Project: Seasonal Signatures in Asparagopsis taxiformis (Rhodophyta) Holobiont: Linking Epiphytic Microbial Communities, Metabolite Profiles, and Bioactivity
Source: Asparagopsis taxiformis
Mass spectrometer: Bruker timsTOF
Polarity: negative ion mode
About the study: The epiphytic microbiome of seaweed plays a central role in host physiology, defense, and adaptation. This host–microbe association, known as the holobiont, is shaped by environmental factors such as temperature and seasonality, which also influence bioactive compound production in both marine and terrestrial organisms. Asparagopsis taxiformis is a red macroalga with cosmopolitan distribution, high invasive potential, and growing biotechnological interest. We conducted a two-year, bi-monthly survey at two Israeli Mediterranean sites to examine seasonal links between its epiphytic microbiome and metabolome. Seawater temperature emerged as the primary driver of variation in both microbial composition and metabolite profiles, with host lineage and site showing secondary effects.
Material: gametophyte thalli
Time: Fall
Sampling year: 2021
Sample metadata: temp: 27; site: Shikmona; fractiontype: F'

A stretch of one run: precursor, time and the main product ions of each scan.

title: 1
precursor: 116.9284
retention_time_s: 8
mz_values: [116.9279]
intensity_values: [100.00]

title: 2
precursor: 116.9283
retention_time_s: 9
mz_values: [100.9253, 116.9283]
intensity_values: [78.22, 100.00]

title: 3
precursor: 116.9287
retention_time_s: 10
mz_values: [100.9253, 116.9290]
intensity_values: [38.21, 100.00]

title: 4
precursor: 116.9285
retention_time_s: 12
mz_values: [100.9269, 116.9295]
intensity_values: [72.95, 100.00]

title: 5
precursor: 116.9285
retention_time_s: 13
mz_values: [100.9256, 116.9293]
intensity_values: [51.90, 100.00]

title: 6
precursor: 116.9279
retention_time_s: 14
mz_values: [100.9260, 116.9277]
intensity_values: [92.43, 100.00]

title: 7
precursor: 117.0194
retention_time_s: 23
mz_values: [116.9275]
intensity_values: [100.00]

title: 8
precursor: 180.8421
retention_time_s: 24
mz_values: [100.9258, 180.8415]
intensity_values: [11.93, 100.00]

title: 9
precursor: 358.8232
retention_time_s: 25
mz_values: [160.9241, 176.9207, 178.8437, 180.8446, 204.9174, 206.9121, 224.8401, 286.8380]
intensity_values: [28.03, 22.42, 17.29, 17.76, 30.37, 100.00, 34.11, 44.85]

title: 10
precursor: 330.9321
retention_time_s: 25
mz_values: [111.1287, 117.0175, 126.9055, 141.0187, 159.0302, 203.0199]
intensity_values: [7.33, 7.46, 100.00, 4.84, 14.14, 10.60]

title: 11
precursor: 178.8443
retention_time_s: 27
mz_values: [100.9256, 106.9707, 157.3086, 160.8419, 160.9654, 162.8409, 178.8449]
intensity_values: [28.86, 29.75, 14.00, 11.96, 16.62, 16.62, 100.00]

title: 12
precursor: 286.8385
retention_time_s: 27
mz_values: [103.0037, 113.0218, 117.0200, 126.9054, 142.0238, 143.0355, 144.0386, 156.0053, 182.8239, 205.0354]
intensity_values: [51.17, 62.21, 91.36, 71.63, 46.46, 100.00, 49.61, 64.55, 54.35, 77.15]

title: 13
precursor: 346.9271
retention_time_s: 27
mz_values: [126.9049, 127.0038, 201.0056]
intensity_values: [100.00, 3.20, 3.32]

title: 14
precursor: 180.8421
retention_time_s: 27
mz_values: [100.9269, 104.9762, 178.8446, 180.8428]
intensity_values: [20.77, 23.41, 70.21, 100.00]

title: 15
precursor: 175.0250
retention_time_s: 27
mz_values: [158.8458]
intensity_values: [100.00]

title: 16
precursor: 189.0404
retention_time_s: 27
mz_values: [126.9052]
intensity_values: [100.00]

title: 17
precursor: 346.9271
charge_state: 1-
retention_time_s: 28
mz_values: [126.9049, 182.8252]
intensity_values: [100.00, 3.13]

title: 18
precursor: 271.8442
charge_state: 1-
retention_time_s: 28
mz_values: [126.9050, 153.0199, 189.0401]
intensity_values: [100.00, 5.20, 10.34]

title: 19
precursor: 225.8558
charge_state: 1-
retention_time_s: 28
mz_values: [126.9050, 127.0032, 144.8367, 145.0139]
intensity_values: [100.00, 12.06, 4.17, 3.63]

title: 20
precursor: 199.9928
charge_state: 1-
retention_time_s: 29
mz_values: [111.0093, 158.9515]
intensity_values: [100.00, 88.38]

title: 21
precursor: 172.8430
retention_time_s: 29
mz_values: [111.0098, 113.0235, 126.8954, 127.9584, 128.8938, 155.9537, 157.9681, 170.8454, 170.9756, 172.8429]
intensity_values: [4.19, 8.28, 61.67, 3.90, 56.88, 16.85, 4.66, 39.87, 4.85, 100.00]

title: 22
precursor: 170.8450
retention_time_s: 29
mz_values: [126.8961, 155.9535, 170.8462]
intensity_values: [100.00, 14.79, 71.34]

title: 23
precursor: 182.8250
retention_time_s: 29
mz_values: [100.9261, 146.9921, 182.8251]
intensity_values: [10.82, 9.61, 100.00]

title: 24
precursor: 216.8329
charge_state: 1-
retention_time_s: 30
mz_values: [172.8430, 174.8410]
intensity_values: [100.00, 7.76]

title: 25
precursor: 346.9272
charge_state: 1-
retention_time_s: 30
mz_values: [126.9051]
intensity_values: [100.00]

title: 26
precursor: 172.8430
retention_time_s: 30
mz_values: [101.0976, 114.9781, 128.8936, 156.9592, 172.8432]
intensity_values: [13.82, 5.46, 40.97, 8.36, 100.00]

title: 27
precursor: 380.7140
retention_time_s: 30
mz_values: [126.9050, 380.7140]
intensity_values: [100.00, 14.10]

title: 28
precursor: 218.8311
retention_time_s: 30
mz_values: [126.9049, 172.8431, 174.8411]
intensity_values: [10.69, 100.00, 59.72]

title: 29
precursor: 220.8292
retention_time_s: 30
mz_values: [126.9048, 174.8410]
intensity_values: [19.59, 100.00]

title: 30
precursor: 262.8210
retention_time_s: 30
mz_values: [126.9051, 218.8312, 220.8293]
intensity_values: [100.00, 71.88, 64.55]
